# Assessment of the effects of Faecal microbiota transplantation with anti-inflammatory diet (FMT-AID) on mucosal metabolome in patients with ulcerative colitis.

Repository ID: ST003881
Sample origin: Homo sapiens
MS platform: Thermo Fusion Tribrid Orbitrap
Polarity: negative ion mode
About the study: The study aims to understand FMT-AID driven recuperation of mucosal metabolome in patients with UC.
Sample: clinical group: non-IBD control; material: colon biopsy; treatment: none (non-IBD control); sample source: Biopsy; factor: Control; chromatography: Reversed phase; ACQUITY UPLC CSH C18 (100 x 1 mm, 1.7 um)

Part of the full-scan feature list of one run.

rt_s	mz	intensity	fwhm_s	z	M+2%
7	174.952	5.7e3	9	-	-
10	75.001	6.8e3	21	-	-
12	116.914	9.5e3	11	-	-
12	112.972	6.6e3	14	-	-
12	182.900	6.1e3	16	-	-
12	167.071	5.0e3	11	-	-
14	328.904	2.0e4	25	-	-
14	174.926	1.5e4	21	-	-
14	89.034	1.2e4	25	-	-
14	96.971	8.4e3	18	-	-
14	137.036	7.5e3	21	-	-
14	177.903	5.9e3	12	-	-
14	169.051	5.6e3	21	-	-
16	129.936	9.3e4	21	-	-
16	257.857	1.2e4	19	-	-
16	130.936	1.1e4	18	-	-
16	416.847	6.6e3	19	-	-
16	154.919	6.0e3	14	-	-
17	260.916	4.1e4	23	-	-
17	371.901	3.7e4	19	-	-
17	163.897	3.0e4	19	-	-
17	275.919	2.8e4	27	-	-
17	262.912	2.0e4	23	-	-
17	116.926	1.2e4	11	-	-
17	194.906	1.1e4	19	-	-
17	330.899	1.0e4	19	-	-
17	165.894	9.6e3	16	-	-
17	209.935	9.0e3	27	-	-
17	209.919	8.1e3	18	-	-
17	147.947	7.5e3	11	-	-
17	85.946	6.9e3	14	-	-
17	157.931	6.2e3	18	-	-
19	118.927	5.5e4	23	-	-
19	99.926	5.2e4	23	-	-
19	420.841	1.9e4	18	-	-
19	119.907	1.9e4	18	-	-
19	311.852	1.3e4	19	-	-
19	359.871	1.3e4	25	-	-
19	116.931	1.2e4	21	-	-
19	136.892	1.1e4	16	-	-
19	390.875	1.1e4	19	-	-
19	252.916	9.8e3	21	-	-
19	433.872	9.6e3	27	-	-
19	247.924	8.4e3	18	-	-
19	171.947	7.4e3	14	-	-
19	336.891	7.4e3	18	-	-
19	259.910	5.5e3	14	-	-
19	189.889	5.4e3	18	-	-
19	149.045	4.9e3	18	-	-
19	162.049	4.7e3	21	-	-
21	353.896	4.1e4	21	-	-
21	236.930	4.0e4	25	-	-
21	309.857	3.6e4	19	-	-
21	239.887	1.1e4	21	-	-
21	116.914	1.0e4	14	-	-
21	324.859	9.8e3	16	-	-
21	287.906	8.8e3	19	-	-
21	259.856	7.6e3	11	-	-
21	224.921	7.2e3	11	-	-
21	488.829	7.0e3	9	-	-
21	241.900	6.8e3	16	-	-
21	387.834	6.5e3	12	-	-
21	315.826	6.4e3	12	-	-
21	100.926	6.0e3	12	-	-
21	112.051	6.0e3	16	-	-
21	314.874	6.0e3	14	-	-
21	385.874	6.0e3	16	-	-
23	101.934	2.6e4	16	-	-
23	359.853	2.6e4	21	-	-
23	237.930	1.7e4	21	-	-
23	154.895	1.0e4	21	-	-
23	205.933	9.0e3	16	-	-
23	350.858	7.8e3	14	-	-
23	357.873	7.6e3	12	-	-
23	297.901	7.6e3	16	-	-
23	443.866	6.9e3	21	-	-
23	421.823	5.9e3	11	-	-
23	185.916	5.7e3	16	-	-
23	176.934	5.2e3	7	-	-
24	114.934	9.5e4	23	-	-
24	352.854	5.9e4	19	-	-
24	291.865	5.7e4	21	-	-
24	261.851	5.6e4	19	1	-
24	184.916	4.4e4	27	-	-
24	309.870	3.9e4	23	-	-
24	307.891	3.4e4	21	-	-
24	159.939	3.1e4	16	-	-
24	356.831	2.5e4	19	-	-
24	375.878	2.0e4	18	-	-
24	311.834	1.6e4	19	-	-
24	329.839	1.5e4	18	-	-
24	161.936	1.4e4	16	-	-
24	268.869	1.3e4	25	-	-
24	490.818	1.2e4	25	-	-
24	236.878	1.2e4	19	-	-
24	325.901	1.1e4	21	-	-
24	421.884	1.1e4	19	-	-
24	218.854	1.1e4	18	-	-
24	173.540	1.1e4	14	-	-
24	377.844	1.1e4	16	-	-
24	243.878	9.5e3	12	-	-
24	403.879	9.2e3	18	-	-
24	324.882	8.9e3	21	-	-
24	116.932	8.5e3	7	-	-
24	216.854	8.0e3	16	-	-
24	278.853	7.2e3	11	-	-
24	492.806	5.8e3	9	-	-
26	134.895	3.7e4	19	-	-
26	145.923	2.8e4	16	-	-
26	322.887	2.3e4	25	-	-
26	143.935	1.5e4	19	-	-
26	283.914	1.2e4	19	-	-
26	427.858	8.1e3	16	-	-
28	365.884	4.9e4	23	-	-
28	246.887	4.3e4	21	-	-
28	91.013	3.6e4	11	-	-
28	291.884	2.8e4	21	-	-
28	215.869	2.1e4	23	-	-
28	113.926	1.6e4	16	-	-
28	277.877	1.5e4	21	-	-
28	154.975	1.3e4	7	-	-
28	98.939	1.0e4	16	-	-
28	219.845	8.2e3	21	-	-
28	337.889	7.8e3	18	-	-
30	146.961	6.6e4	9	-	-
30	114.989	4.6e4	7	-	-
30	197.902	3.4e4	21	-	-
30	227.894	2.2e4	23	-	-
30	135.902	1.8e4	16	-	-
30	310.871	1.1e4	7	-	-
30	174.952	9.8e3	11	-	-
30	226.928	9.1e3	21	-	-
30	174.930	7.8e3	9	-	-
31	206.973	7.1e4	7	-	-
31	296.951	6.9e4	5	-	-
31	440.886	4.6e4	5	-	-
31	326.903	4.6e4	11	-	-
33	173.007	9.1e4	9	-	-
33	270.891	6.4e4	7	-	-
33	410.867	4.8e4	7	-	-
35	157.012	6.2e4	7	-	-
35	158.970	2.9e4	7	-	-
40	283.082	9.8e4	7	-	-
40	125.007	9.4e4	7	-	-
40	269.066	6.1e4	7	-	-
40	225.068	5.9e4	7	-	-
40	251.989	5.6e4	7	-	-
40	225.055	5.5e4	7	-	-
40	269.088	4.1e4	7	-	-
42	113.024	9.8e4	9	-	-
42	355.068	9.8e4	7	-	-
42	71.014	8.2e4	9	-	-
42	354.064	7.7e4	7	-	-
42	258.075	7.4e4	9	-	-
42	315.096	7.2e4	7	-	-
42	205.083	6.3e4	7	-	-
42	143.035	6.2e4	9	-	-
42	131.082	6.0e4	9	-	-
42	132.923	5.4e4	21	-	-
42	173.539	4.8e4	21	-	-
44	266.005	8.9e4	7	-	-
44	219.045	8.8e4	5	-	-
44	183.971	8.4e4	7	-	-
44	272.066	8.4e4	7	-	-
44	219.978	8.0e4	7	-	-
44	85.029	7.7e4	16	-	-
44	307.115	7.5e4	7	-	-
44	261.038	7.3e4	5	-	-
44	275.054	6.8e4	7	-	-
44	256.050	6.6e4	7	-	-
44	266.088	6.2e4	10	-	-
44	288.084	6.2e4	7	-	-
44	376.102	5.7e4	7	-	-
44	175.072	5.6e4	7	-	-
44	272.054	4.4e4	7	-	-
44	83.014	3.2e4	12	-	-
44	176.056	2.8e4	11	-	-
46	99.009	7.6e4	19	-	-
46	247.057	4.9e4	7	-	-
46	263.017	4.7e4	9	-	-
46	217.012	4.5e4	7	-	-
46	167.837	4.4e4	21	-	-
46	132.868	3.7e4	7	-	-
46	212.033	1.9e4	18	-	-
47	233.007	8.6e4	9	-	-
47	260.089	8.1e4	9	-	-
47	196.811	6.8e4	5	-	-
47	103.004	6.0e4	12	-	-
47	585.078	5.5e4	7	-	-
47	209.834	5.0e4	9	-	-
47	303.049	4.7e4	9	-	-
47	164.836	4.0e4	5	-	-
47	179.020	3.5e4	12	-	-
47	301.045	3.0e4	7	-	-
47	521.068	2.5e4	7	-	-
47	220.083	2.5e4	9	-	-
47	251.052	2.2e4	9	-	-
49	273.038	8.8e4	26	-	-
49	423.993	8.4e4	7	-	-
49	160.061	7.7e4	5	-	-
